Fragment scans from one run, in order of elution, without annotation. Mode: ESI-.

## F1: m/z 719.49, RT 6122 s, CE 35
681.73,1000; 700.57,984; 682.78,876; 701.70,875; 297.37,701; 683.71,656; 665.51,608; 311.33,556; 397.58,547; 381.36,542; 699.31,435; 295.38,412; 675.43,410; 357.86,384; 657.89,369; 661.53,348; 393.02,340; 342.52,337

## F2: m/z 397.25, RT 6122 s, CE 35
225.21,1000; 351.45,988; 333.40,789; 209.25,772; 223.30,396; 325.30,348; 343.37,326; 379.38,171; 237.37,169; 239.34,142; 349.35,107; 253.31,95; 141.20,93; 197.39,65; 211.29,60; 323.49,53; 241.36,52; 155.09,48

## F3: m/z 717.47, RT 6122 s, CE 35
670.68,1000; 681.44,1000; 680.49,894; 295.31,758; 700.50,554; 657.55,427; 611.75,423; 686.76,403; 679.46,396; 465.82,390; 589.68,390; 253.11,360; 653.48,341; 671.56,319; 326.28,312; 663.32,285; 673.36,270; 280.84,254

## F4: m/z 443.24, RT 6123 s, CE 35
365.38,1000; 409.37,874; 399.38,786; 407.30,301; 353.34,241; 387.43,204; 424.48,188; 425.40,158; 397.27,144; 203.05,88; 389.15,82; 351.41,81; 355.10,64; 313.46,56; 204.10,49; 337.30,48; 398.36,47; 281.36,47

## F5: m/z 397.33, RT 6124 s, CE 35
225.14,1000; 209.16,985; 351.44,924; 333.49,664; 343.38,339; 223.31,278; 325.41,264; 379.41,153; 239.35,136; 349.51,120; 141.14,75; 211.29,63; 323.52,58; 241.36,55; 353.23,50; 155.13,48; 237.18,46; 197.18,45

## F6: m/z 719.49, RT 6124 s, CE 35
701.78,1000; 657.71,756; 682.58,696; 674.77,676; 701.05,608; 663.38,453; 311.38,393; 661.33,358; 675.95,287; 681.31,266; 297.23,238; 397.37,220; 466.46,219; 254.08,202; 637.57,201; 625.34,196; 295.36,192; 253.02,191

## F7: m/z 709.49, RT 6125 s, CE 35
387.39,1000; 295.29,892; 663.07,448; 311.19,389; 589.60,175; 385.36,164; 655.26,158; 691.41,120; 343.47,114; 299.34,112; 653.45,96; 293.36,96; 367.35,93; 649.52,78; 455.41,73; 277.33,70; 563.43,69; 451.53,67

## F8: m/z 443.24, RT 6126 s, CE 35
365.39,1000; 409.42,722; 399.23,575; 387.52,341; 407.42,303; 425.12,214; 353.38,128; 389.46,76; 371.38,75; 397.42,72; 335.43,65; 337.14,54; 388.67,49; 321.37,48; 241.08,43; 312.80,40; 380.70,39; 239.60,38

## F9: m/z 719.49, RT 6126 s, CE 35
701.48,1000; 683.51,314; 675.72,300; 661.37,269; 327.57,265; 657.78,234; 295.32,214; 664.75,198; 397.56,172; 682.79,166; 647.62,155; 253.17,155; 637.39,144; 676.60,134; 263.42,133; 586.23,120; 646.91,103; 700.27,101

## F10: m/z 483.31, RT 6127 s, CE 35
283.35,1000; 447.26,528; 465.50,93; 464.57,81; 436.38,53; 399.18,45; 446.65,44; 439.49,43; 423.41,37

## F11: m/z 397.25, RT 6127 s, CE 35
351.47,1000; 209.24,942; 225.26,850; 333.42,624; 325.42,305; 343.39,268; 223.16,225; 211.29,138; 239.37,117; 379.46,113; 141.10,110; 241.23,109; 349.39,69; 323.44,61; 155.20,59; 267.15,33; 197.10,31; 237.25,30

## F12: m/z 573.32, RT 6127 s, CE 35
519.51,1000

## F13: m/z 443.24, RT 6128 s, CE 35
365.38,1000; 399.39,755; 409.34,706; 387.34,454; 407.42,438; 353.32,349; 425.38,162; 388.94,104; 389.64,99; 397.35,97; 424.46,93; 335.39,74; 337.39,73; 392.50,66; 385.15,62; 281.48,54; 321.42,50; 179.28,49

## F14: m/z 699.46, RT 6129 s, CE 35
662.67,1000; 663.60,538; 653.48,439; 681.73,410; 680.59,388; 536.86,289; 684.59,271; 644.79,224; 400.59,212; 397.64,200; 638.47,194; 625.90,189; 429.53,168; 302.25,167; 641.20,151; 563.63,150; 456.12,147; 583.24,134

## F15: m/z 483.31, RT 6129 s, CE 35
283.31,1000; 447.15,648; 465.57,93; 425.14,65; 437.95,46; 328.40,39; 399.17,32

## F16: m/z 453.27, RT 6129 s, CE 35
407.36,1000; 435.29,46

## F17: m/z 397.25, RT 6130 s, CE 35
351.34,1000; 225.28,889; 209.15,775; 333.43,572; 325.44,250; 379.43,242; 211.19,230; 223.22,202; 343.35,187; 239.31,165; 349.48,107; 237.27,95; 253.23,73; 251.24,67; 241.28,64; 265.29,60; 141.12,58; 155.14,55

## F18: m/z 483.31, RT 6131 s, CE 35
283.39,1000; 447.24,551; 465.52,94; 415.11,88; 446.63,85; 399.27,74; 421.33,66; 420.45,47

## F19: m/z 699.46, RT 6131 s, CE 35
683.67,1000; 641.51,686; 681.61,622; 663.60,584; 680.95,555; 652.05,469; 661.56,429; 283.01,428; 443.11,422; 655.74,403; 437.35,395; 653.14,347; 639.55,301; 624.50,290; 682.46,279; 404.62,270; 607.46,268; 315.39,264

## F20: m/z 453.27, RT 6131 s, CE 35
407.34,1000; 435.35,49

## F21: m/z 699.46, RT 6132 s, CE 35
683.64,1000; 447.40,585; 685.83,563; 685.22,326; 681.76,131; 682.61,87; 699.78,81; 663.70,56; 461.66,56; 664.70,45; 641.63,43; 654.52,41; 631.32,41; 431.05,36; 667.56,36; 475.31,32; 621.75,31; 655.87,31

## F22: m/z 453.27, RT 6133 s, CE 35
407.33,1000; 435.31,43

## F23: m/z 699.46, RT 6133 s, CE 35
683.98,1000; 655.20,787; 681.49,668; 653.06,515; 445.45,491; 663.61,380; 431.55,375; 210.85,347; 680.59,345; 535.64,337; 461.40,329; 401.22,326; 515.50,320; 699.82,308; 281.21,303; 662.83,302; 667.58,293; 501.83,250

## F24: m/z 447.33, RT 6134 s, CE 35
283.29,1000; 389.33,491; 429.39,165; 402.42,120; 403.50,59; 431.37,33; 405.48,33

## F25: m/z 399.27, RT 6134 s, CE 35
365.33,1000

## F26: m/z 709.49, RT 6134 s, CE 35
311.32,1000; 295.31,989; 387.36,979; 663.16,840; 589.46,415; 385.08,375; 664.20,284; 277.28,254; 388.40,166; 368.87,164; 299.32,137; 692.05,122; 571.40,105; 662.51,99; 649.59,91; 691.18,91; 654.92,85; 296.31,82

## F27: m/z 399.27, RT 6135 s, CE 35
365.36,1000

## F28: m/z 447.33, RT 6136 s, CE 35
283.38,1000; 389.32,597; 429.31,138; 402.38,136; 403.47,64; 431.44,31; 405.31,31

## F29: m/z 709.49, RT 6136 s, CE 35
663.11,1000; 295.33,967; 311.33,745; 387.35,639; 589.47,503; 385.21,336; 369.18,159; 293.30,139; 663.88,134; 277.41,114; 299.42,110; 571.47,101; 300.27,85; 312.28,80; 279.30,78; 276.79,68; 590.45,64; 665.11,44

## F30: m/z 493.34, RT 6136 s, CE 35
475.37,1000; 447.21,402; 476.40,389; 457.28,286; 449.51,246; 456.18,200; 455.24,178; 477.40,110; 458.40,88; 431.37,40; 239.02,39; 283.26,39; 478.35,36; 450.32,31

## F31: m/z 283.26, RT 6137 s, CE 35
265.27,1000; 239.13,680; 246.94,83; 221.14,82; 211.26,68; 241.26,49; 255.06,49; 267.05,46; 233.19,43; 252.92,42; 223.96,38; 266.22,34; 256.09,33; 237.34,33; 146.91,32

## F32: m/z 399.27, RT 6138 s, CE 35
365.33,1000

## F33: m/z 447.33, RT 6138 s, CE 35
283.30,1000; 389.34,560; 402.41,112; 429.41,58; 403.54,45; 405.34,42; 163.05,31

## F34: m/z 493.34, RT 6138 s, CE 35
475.39,1000; 476.42,227; 447.18,224; 449.44,159; 457.27,149; 456.43,146; 458.31,102; 477.45,86; 455.22,86; 478.42,63; 450.27,34

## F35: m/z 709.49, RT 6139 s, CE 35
311.23,1000; 663.16,984; 295.24,980; 589.39,500; 277.27,384; 385.22,304; 387.46,231; 664.03,230; 368.65,153; 665.32,147; 662.49,116; 329.44,81; 655.68,79; 369.31,76; 645.41,72; 384.58,72; 296.27,71; 692.59,67

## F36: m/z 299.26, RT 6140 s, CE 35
253.27,1000; 281.32,276; 254.28,212; 255.25,131; 239.46,81; 252.29,50; 280.31,35; 263.33,33; 283.22,31

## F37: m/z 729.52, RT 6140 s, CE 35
297.29,1000; 683.18,569; 682.26,142; 711.49,119; 609.62,101; 311.28,95; 329.26,86; 661.49,70; 591.49,56; 295.37,42; 685.63,36; 465.48,36; 296.18,30

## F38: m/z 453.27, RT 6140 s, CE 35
407.35,1000; 408.34,315; 435.10,72

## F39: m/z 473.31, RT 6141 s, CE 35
281.27,1000; 427.10,614; 429.29,324; 455.32,136; 325.26,98; 411.42,75; 445.43,63; 457.28,47; 405.22,42; 435.43,41; 223.01,33

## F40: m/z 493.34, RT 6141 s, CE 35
475.41,1000; 476.35,307; 447.13,219; 449.58,206; 457.24,188; 456.17,90; 477.51,81; 455.20,74; 458.26,72; 450.48,44; 448.53,42; 421.52,35

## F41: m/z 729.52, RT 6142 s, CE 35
297.38,1000; 683.29,671; 682.25,216; 711.58,116; 329.33,92; 311.26,81; 609.53,79; 296.69,67; 591.52,63; 661.42,58; 295.35,56; 465.55,54; 447.21,30

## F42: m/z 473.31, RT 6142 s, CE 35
281.31,1000; 427.13,799; 429.30,137; 455.09,122; 457.27,93; 405.40,80; 325.37,62; 445.51,57; 458.73,48; 205.29,41; 399.42,38; 431.25,30

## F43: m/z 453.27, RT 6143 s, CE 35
407.35,1000; 408.31,175; 435.14,83

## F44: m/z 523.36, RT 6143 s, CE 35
279.23,1000; 261.14,538; 243.16,226; 187.02,139; 505.31,112; 507.32,103; 504.33,69; 508.40,55; 506.29,42; 479.40,39; 268.82,36

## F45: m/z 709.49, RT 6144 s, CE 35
663.12,1000; 295.32,909; 311.32,703; 299.31,551; 277.24,452; 589.57,434; 300.29,431; 662.23,328; 690.75,226; 387.52,150; 368.92,133; 385.17,131; 663.81,98; 293.36,89; 672.35,83; 571.54,62; 691.79,53; 665.06,42

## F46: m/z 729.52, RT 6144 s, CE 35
297.30,1000; 683.31,574; 682.49,282; 711.67,149; 609.59,116; 661.61,114; 329.32,92; 311.29,85; 296.40,64; 295.27,59; 447.40,47; 625.49,47; 712.48,46; 710.43,45; 465.27,43; 467.29,34; 591.56,32

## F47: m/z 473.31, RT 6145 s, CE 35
281.36,1000; 427.27,665; 426.65,200; 429.34,182; 455.29,124; 405.30,92; 457.32,76; 325.45,57; 437.44,53; 205.20,46; 399.43,43; 445.46,41; 435.45,34; 456.20,30

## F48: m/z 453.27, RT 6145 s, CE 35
407.33,1000; 408.34,251; 435.14,76

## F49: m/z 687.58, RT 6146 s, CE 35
641.72,1000; 669.56,723; 255.35,197; 293.36,108; 621.61,68; 431.33,51; 357.30,38

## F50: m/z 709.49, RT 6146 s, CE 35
663.15,1000; 299.31,672; 295.38,668; 311.25,606; 277.26,520; 589.55,326; 300.35,321; 387.33,257; 662.23,234; 690.90,151; 369.13,119; 571.54,93; 385.22,81; 367.20,81; 329.36,71; 293.37,60; 294.28,59; 665.45,54

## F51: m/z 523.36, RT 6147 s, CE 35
279.35,1000; 261.16,490; 243.10,234; 187.17,130; 505.40,62; 507.27,60; 504.35,44; 479.43,34

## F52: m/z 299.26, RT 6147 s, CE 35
253.29,1000; 254.26,276; 281.28,251; 255.40,174; 282.23,113; 284.09,107; 239.35,99; 256.42,35

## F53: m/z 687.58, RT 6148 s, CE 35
641.77,1000; 669.50,630; 255.24,163; 293.30,88; 621.46,61; 431.34,47; 357.37,33

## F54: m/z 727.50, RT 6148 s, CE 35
681.34,1000; 295.35,618; 680.40,616; 709.36,307; 297.27,187; 280.41,186; 279.21,186; 607.59,154; 343.52,129; 465.15,111; 589.53,107; 663.01,105; 383.39,103; 579.41,102; 445.43,101; 708.39,94; 710.24,94; 311.53,93

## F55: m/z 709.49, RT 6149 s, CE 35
299.29,1000; 663.36,987; 662.49,707; 295.36,616; 300.39,565; 311.31,533; 277.36,470; 387.38,431; 589.59,281; 655.38,179; 690.67,179; 369.03,168; 385.14,138; 293.41,93; 691.56,77; 571.55,77; 588.92,61; 635.66,50

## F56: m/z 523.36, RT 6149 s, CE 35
279.24,1000; 261.15,497; 243.19,200; 187.15,122; 507.42,47; 504.44,47; 505.38,40; 506.42,31

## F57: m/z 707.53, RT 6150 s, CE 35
299.37,1000; 661.33,399; 689.76,159; 293.28,137; 653.50,93; 688.67,86; 660.06,85; 647.68,63; 311.32,45; 367.20,44; 671.57,41

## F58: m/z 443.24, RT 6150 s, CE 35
387.41,1000; 425.33,537; 389.47,350; 365.57,340; 398.73,324; 407.35,313; 399.40,300; 392.40,198; 151.07,177; 424.31,174; 388.50,166; 337.15,161; 283.21,134; 409.53,110; 130.01,110; 397.42,108; 173.99,103; 373.17,102

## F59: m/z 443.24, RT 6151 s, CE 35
387.52,1000; 425.35,677; 407.28,590; 399.45,430; 353.38,342; 392.46,285; 297.43,152; 389.45,147; 253.29,135; 415.31,131; 295.64,129; 424.36,127; 397.48,106; 383.55,99; 269.07,91; 409.38,88; 427.47,87; 327.54,85

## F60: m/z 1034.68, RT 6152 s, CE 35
1016.63,1000; 692.54,216; 998.64,151; 339.30,49; 776.34,35; 452.48,33

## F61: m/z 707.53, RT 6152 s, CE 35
299.31,1000; 661.24,845; 653.54,506; 689.39,235; 293.23,148; 690.21,93; 651.60,88; 367.15,86; 311.40,67; 570.15,61; 633.66,59; 295.33,58; 663.64,58; 671.59,57; 297.35,54; 523.59,52; 662.72,46; 309.20,46

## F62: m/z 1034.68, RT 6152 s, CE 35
1016.63,1000; 1017.65,839; 692.57,195; 693.64,116; 999.73,111; 998.67,99; 339.23,67; 452.35,63; 776.59,36; 794.57,35; 859.66,30

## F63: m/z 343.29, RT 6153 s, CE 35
325.26,1000; 311.31,104; 297.26,84; 307.20,62; 255.34,52; 179.15,50; 299.36,47; 327.38,40; 298.32,39; 101.03,33; 281.48,30

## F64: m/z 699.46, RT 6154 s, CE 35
662.38,1000; 445.53,837; 682.30,613; 683.73,612; 661.33,577; 680.64,567; 684.80,467; 663.30,453; 681.65,420; 671.61,405; 401.34,345; 442.38,340; 560.62,309; 637.71,308; 636.08,258; 343.17,235; 311.47,229; 697.69,224

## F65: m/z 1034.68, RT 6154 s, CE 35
1016.67,1000; 692.55,172; 998.77,152; 452.35,60; 339.31,46

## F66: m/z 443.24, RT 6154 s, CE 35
407.35,1000; 387.45,860; 353.45,386; 174.16,343; 389.48,289; 424.69,250; 335.41,214; 399.35,168; 425.47,161; 281.43,153; 392.45,147; 375.42,139; 187.02,133; 385.46,116; 369.38,112; 398.33,105; 337.28,101; 384.73,101

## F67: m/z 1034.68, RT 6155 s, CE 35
1017.67,1000; 1016.64,847; 692.59,188; 693.62,152; 999.62,112; 998.67,90; 452.34,56; 339.28,56; 794.47,36

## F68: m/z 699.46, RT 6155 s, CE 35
683.72,1000; 685.55,647; 447.52,274; 681.56,130; 663.62,80; 297.40,74; 498.30,65; 645.73,58; 699.42,54; 311.17,54; 417.53,44; 419.37,43; 619.35,41; 445.37,39; 644.44,36

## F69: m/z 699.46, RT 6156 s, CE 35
663.40,1000; 684.50,738; 680.39,606; 662.48,575; 681.45,522; 295.31,329; 683.59,284; 297.18,278; 447.40,259; 661.35,253; 653.58,250; 699.52,238; 355.58,174; 655.46,159; 311.40,149; 431.29,135; 654.72,128; 360.52,128

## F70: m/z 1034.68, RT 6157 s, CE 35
1016.63,1000; 692.66,173; 998.70,113; 452.38,47; 339.22,37

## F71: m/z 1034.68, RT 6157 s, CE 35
1016.65,1000; 1017.63,575; 692.59,200; 998.67,124; 999.71,87; 693.57,85; 452.34,58; 339.25,56

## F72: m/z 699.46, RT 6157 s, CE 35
683.67,1000; 685.79,725; 447.57,318; 681.48,158; 663.36,90; 446.88,84; 295.38,79; 643.75,76; 475.33,73; 684.91,66; 417.45,65; 587.93,57; 652.78,57; 624.62,55; 515.63,54; 664.47,52; 514.73,49; 255.29,46

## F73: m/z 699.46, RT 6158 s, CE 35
683.63,1000; 447.46,613; 685.68,547; 684.72,528; 686.73,468; 448.35,83; 255.43,82; 513.30,65; 665.47,63; 657.51,61; 627.66,59; 668.45,48; 644.66,47; 664.58,47; 325.46,44; 663.69,40; 295.48,34; 682.32,34

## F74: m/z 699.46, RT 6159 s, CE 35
662.45,1000; 661.36,866; 680.18,816; 663.78,716; 645.42,647; 653.22,581; 598.98,555; 660.40,521; 683.52,499; 680.90,423; 664.52,418; 343.42,404; 297.37,356; 548.00,355; 684.82,325; 460.33,319; 284.29,318; 644.06,285

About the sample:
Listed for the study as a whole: food metagenome, blank sample
MS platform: LTQ-FT (Thermo Fisher Scientific)
Sample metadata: organism: food metagenome; food: Pork hum
Study: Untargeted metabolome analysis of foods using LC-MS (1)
